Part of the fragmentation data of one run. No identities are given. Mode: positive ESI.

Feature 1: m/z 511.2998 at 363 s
142.0703 89
203.0561 96
262.9877 100
301.0943 95
307.1126 85
320.0147 91
323.8966 95
347.2084 91
363.9725 95
491.2886 96

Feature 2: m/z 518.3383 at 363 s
95.0856 20
104.1085 23
132.9850 21
184.0732 100
223.9987 27
249.0594 22
421.7544 26
433.0076 24
437.1949 33
515.3499 25

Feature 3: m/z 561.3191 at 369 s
104.1058 57
197.1213 30
219.0131 28
264.0439 36
293.2030 27
311.1821 28
380.8517 28
504.2317 29
505.2282 100
535.3384 29

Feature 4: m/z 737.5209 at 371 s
220.1193 62
255.1616 69
317.2151 74
435.0891 62
437.1898 100
438.2083 84
470.3155 71
524.7952 81
566.3484 72
569.5786 65

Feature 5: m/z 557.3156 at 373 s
109.1071 27
134.1119 32
201.1348 27
239.2348 37
257.2446 25
280.1324 25
313.2723 100
314.2866 34
359.1696 26
428.9044 34

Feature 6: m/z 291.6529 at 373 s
112.9900 56
132.0249 40
133.0629 38
158.0355 42
162.9465 55
181.0202 39
184.0744 100
228.9796 59
240.0273 55
261.9106 44

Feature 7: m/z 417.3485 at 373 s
97.0656 27
131.0912 29
133.0641 100
133.1043 30
134.0734 27
197.1360 26
209.1312 26
239.1781 35
287.1277 26
366.8484 27

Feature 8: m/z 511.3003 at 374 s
123.0423 72
159.0761 70
185.0400 75
269.1849 100
291.1475 91
318.8651 83
327.0090 94
347.6789 75
394.3301 97
470.2326 78

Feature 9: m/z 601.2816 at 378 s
62.0552 61
139.0736 63
331.2636 64
335.2181 99
367.1656 60
410.9644 60
423.3228 100
437.2386 64
503.7591 59
598.4116 61

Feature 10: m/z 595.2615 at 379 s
113.0266 77
269.0091 77
305.2146 81
309.1039 76
315.1731 89
322.1402 82
435.2802 82
437.0385 92
537.1919 77
578.2470 100

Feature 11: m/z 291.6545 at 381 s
136.9364 52
140.1505 48
147.0282 44
158.0288 44
158.0463 50
160.1313 71
184.0745 100
189.9559 43
234.0918 58
289.2666 94

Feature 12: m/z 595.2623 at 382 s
142.9994 66
143.0732 74
173.1275 77
282.9733 100
301.9929 62
320.1927 79
375.0236 96
445.7778 67
467.2171 67
593.2774 74

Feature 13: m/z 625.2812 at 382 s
188.0651 15
231.0006 21
237.1438 14
293.0562 15
359.0459 15
359.1767 14
399.2508 100
400.2518 30
504.2544 14
625.2767 15

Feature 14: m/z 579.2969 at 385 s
116.1090 21
212.9795 37
230.9881 46
249.0086 39
305.1585 24
353.2642 100
354.2719 41
450.7284 22
577.3832 22
579.3014 24

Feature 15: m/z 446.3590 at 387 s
157.0343 16
200.1310 19
235.1249 18
236.1491 100
237.1519 42
279.1570 17
282.9876 16
321.2401 19
412.8781 15
428.3401 29

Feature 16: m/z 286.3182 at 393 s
98.9703 39
110.0271 36
117.0709 38
123.0820 53
131.0001 100
139.0027 37
150.9538 33
152.9866 48
183.0385 44
232.9326 39

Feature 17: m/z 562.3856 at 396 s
83.8740 86
109.1003 92
111.0003 100
132.1043 84
220.9323 92
235.1438 90
293.1407 90
295.1528 90
345.1977 88
507.2494 86

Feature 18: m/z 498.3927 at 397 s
104.1044 33
120.8382 14
155.0076 14
168.0802 19
184.0725 63
186.0726 23
191.0054 16
236.1489 100
237.1545 16
480.3661 24

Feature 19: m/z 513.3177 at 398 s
104.1086 100
135.1111 62
209.0387 52
249.0188 52
263.2301 61
286.3099 52
371.1618 55
388.9901 62
464.9232 57
480.8195 60

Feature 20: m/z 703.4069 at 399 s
175.1500 82
176.0679 79
277.1163 97
280.8962 81
349.1696 89
360.6805 82
372.9814 100
389.2884 84
547.0909 82
619.3571 82

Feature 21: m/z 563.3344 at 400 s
104.1047 60
196.0947 59
201.1662 62
252.8874 68
275.1220 100
311.2459 69
341.2082 71
383.2722 61
560.3589 71
561.3153 75

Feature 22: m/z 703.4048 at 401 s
133.0837 100
319.2140 51
370.0042 46
406.2969 45
406.6540 49
473.3460 45
511.1653 47
569.3268 45
596.2706 47
701.3784 46

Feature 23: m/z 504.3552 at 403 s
104.1062 46
176.9869 33
195.0050 24
322.0582 21
323.1628 23
371.1923 23
372.6547 21
445.2712 100
446.2757 25
502.3242 30

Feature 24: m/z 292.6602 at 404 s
99.0405 39
107.0889 48
112.9897 40
131.0040 100
147.0283 41
156.0336 43
184.0770 50
254.1104 40
270.1175 40
282.0847 40

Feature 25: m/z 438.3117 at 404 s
131.0025 32
156.0311 33
165.0354 29
169.0223 30
174.0978 31
197.1355 30
235.1223 29
249.2196 34
266.2834 100
282.1349 37

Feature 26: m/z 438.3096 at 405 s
154.1248 36
155.0092 38
168.0711 36
266.2820 100
267.1511 37
271.2035 33
284.2943 53
302.8438 33
364.2670 65
371.1684 31

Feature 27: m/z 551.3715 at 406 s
199.0709 73
218.0744 89
226.0883 84
236.1500 98
249.1092 85
266.1404 79
293.1837 97
362.8866 85
429.2997 74
530.3990 100

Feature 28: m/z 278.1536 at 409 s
95.0739 24
119.0138 23
131.0040 100
140.0468 23
156.0360 36
184.0747 28
191.0960 23
217.0384 26
230.0471 22
254.9931 24

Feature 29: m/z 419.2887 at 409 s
111.0358 82
159.0813 84
160.0115 84
179.1152 85
190.0354 91
201.0925 84
210.9736 100
337.0696 93
368.8870 95
417.2523 89

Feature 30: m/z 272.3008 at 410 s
140.1198 37
167.1412 34
171.1042 74
172.1024 47
184.1126 43
201.0840 35
205.9192 39
224.0700 52
262.8262 33
270.2177 100

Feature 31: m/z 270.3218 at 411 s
108.0548 29
111.0399 29
170.0976 32
171.1031 100
172.9781 31
185.1135 50
195.9967 28
198.1341 62
201.0839 35
227.0201 30

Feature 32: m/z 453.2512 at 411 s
94.9885 43
113.0014 89
117.0740 40
131.0821 65
169.0265 100
233.9363 39
243.2169 39
249.1942 41
270.3063 38
341.1597 40

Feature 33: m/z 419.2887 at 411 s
95.0855 81
112.0468 85
131.0935 87
193.9596 80
208.0064 87
212.9148 96
228.9012 100
313.1935 78
359.2901 83
417.1901 96

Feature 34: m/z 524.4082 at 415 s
104.1081 12
236.1501 100
237.1526 15
270.3115 23
271.3118 11
275.1676 10
368.8523 10
385.4135 13
476.2120 11
506.3832 23

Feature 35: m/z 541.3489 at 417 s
184.0718 85
193.0796 89
228.9981 91
267.1194 92
428.4189 98
430.0518 87
440.3488 87
451.9981 87
475.1931 91
525.2473 100

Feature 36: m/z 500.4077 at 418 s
71.0703 13
122.1083 11
144.1036 19
184.0798 12
204.0956 12
236.1498 100
238.1565 12
257.9832 11
278.9016 11
482.3918 27

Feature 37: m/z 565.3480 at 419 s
52.0223 100
184.0741 75
191.1014 68
205.0831 71
266.1406 75
271.1218 79
309.2016 67
378.9818 68
467.2068 76
563.3731 67

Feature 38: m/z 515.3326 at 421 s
104.1056 90
108.0838 90
123.0379 81
255.2821 79
263.1326 84
386.1054 83
459.2721 100
459.3104 79
469.2363 79
513.4622 90

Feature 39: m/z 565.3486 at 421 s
235.1555 37
270.3276 38
285.0135 35
285.1277 33
297.1799 35
460.8625 34
492.9435 37
541.3137 36
562.8291 33
563.3671 100

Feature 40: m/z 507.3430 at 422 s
133.0652 65
164.9227 72
184.0690 69
201.1686 73
336.1493 62
387.7498 100
390.1599 79
397.1693 77
419.1787 65
505.3311 73

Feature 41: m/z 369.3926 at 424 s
123.1219 20
127.0417 14
137.1297 15
161.1364 17
167.0228 18
167.0794 17
298.9051 16
324.3252 100
325.3327 15
327.8774 15

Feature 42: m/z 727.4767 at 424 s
125.0597 61
135.0610 78
184.0699 67
341.1931 62
348.1694 67
349.1676 100
350.1761 64
462.4025 76
465.3603 71
470.1815 68

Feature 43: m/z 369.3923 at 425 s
163.1487 15
181.1829 14
199.0375 12
212.8715 12
230.9265 12
235.9623 11
267.9525 12
324.3252 100
325.3302 23
346.2225 11

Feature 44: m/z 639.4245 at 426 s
245.9654 50
270.3221 100
301.1367 91
341.1487 38
361.2361 40
363.2138 70
365.1938 38
370.8811 38
436.0565 39
497.8609 41

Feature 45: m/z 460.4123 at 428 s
149.1083 83
197.1239 79
228.8950 78
243.1391 76
245.1480 95
249.2159 79
279.0604 100
285.1443 78
320.7621 100
342.1932 78

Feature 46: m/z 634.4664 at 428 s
133.0880 96
270.3159 100
271.3312 51
291.2329 66
305.1548 53
312.2500 52
379.1231 49
497.6517 54
514.7705 58
556.4113 51

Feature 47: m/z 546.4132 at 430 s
168.1100 46
247.1996 100
269.2047 49
270.3114 83
284.1877 48
292.1680 50
292.2258 46
403.2293 46
412.8986 44
413.8778 50

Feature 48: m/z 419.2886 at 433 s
111.0464 63
141.0521 67
147.0379 59
170.1238 76
173.0856 74
293.1337 84
294.1414 95
321.2174 66
397.9079 71
417.2998 100

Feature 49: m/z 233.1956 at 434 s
105.0726 45
113.0139 32
117.0806 34
124.9418 38
129.0733 39
159.0463 32
159.1894 33
172.1103 33
217.1570 100
218.1659 60

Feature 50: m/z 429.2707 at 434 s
224.9290 49
245.0738 46
294.2062 49
311.2972 46
312.2985 42
313.2961 42
315.1960 100
338.3537 39
371.8519 43
395.1771 40

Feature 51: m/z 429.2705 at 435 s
125.0977 26
130.1270 25
197.0910 29
219.1874 33
286.1779 23
286.2284 31
311.2969 100
315.1930 72
369.2278 24
429.2661 24

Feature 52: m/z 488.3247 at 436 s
144.1371 54
176.9893 100
224.9949 46
277.1063 41
300.9184 45
365.3144 41
366.1572 42
383.1506 41
419.1836 80
445.2667 69

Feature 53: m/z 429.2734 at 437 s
120.0934 26
150.0972 29
191.0716 41
193.0576 24
208.0614 25
209.1222 24
236.8776 27
261.1322 27
266.8365 26
311.2946 100

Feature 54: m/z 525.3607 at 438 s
284.3256 94
315.1166 84
413.2550 99
444.1657 77
470.6783 74
480.3479 72
486.5358 72
496.2243 100
522.3479 94
523.6087 100

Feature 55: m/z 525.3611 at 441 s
177.0885 78
237.0947 76
283.1754 76
353.2982 76
370.8736 74
410.2740 83
430.7365 86
436.7843 90
522.2993 76
523.3050 100

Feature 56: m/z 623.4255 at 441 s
183.1061 86
226.9482 77
252.1438 87
279.2769 70
313.1832 72
319.0396 77
373.0885 70
435.3255 75
510.5713 72
545.2109 100

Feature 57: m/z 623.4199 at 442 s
184.0767 38
308.1942 35
349.1837 100
354.9420 40
450.2973 35
521.1348 34
533.9758 36
591.8842 34
620.9117 35
621.4093 42

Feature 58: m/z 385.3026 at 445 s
145.1040 96
167.0462 96
176.1577 86
195.0064 82
208.0814 84
216.8862 84
221.9274 92
268.0015 100
270.3068 96
300.8907 84

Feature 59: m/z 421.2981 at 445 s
113.0013 64
127.1114 48
146.9849 45
153.0547 51
157.0173 59
309.2032 61
310.2239 59
313.2435 44
404.2938 100
419.2775 100

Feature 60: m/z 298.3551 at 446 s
109.1023 84
115.0201 100
119.0811 80
123.1176 89
133.1067 62
156.0982 84
176.0255 82
198.9336 64
211.0749 98
233.0698 91

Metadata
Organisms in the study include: Acropora, Porites
Acquired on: maXis
Preparation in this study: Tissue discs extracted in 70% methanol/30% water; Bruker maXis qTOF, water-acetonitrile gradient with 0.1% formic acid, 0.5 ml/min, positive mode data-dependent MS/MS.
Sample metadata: method: maXis qTOF positive mode; extract: 70% methanol; material: coral or algae tissue disc; setting: Vostok island; transect sample: D
Dataset: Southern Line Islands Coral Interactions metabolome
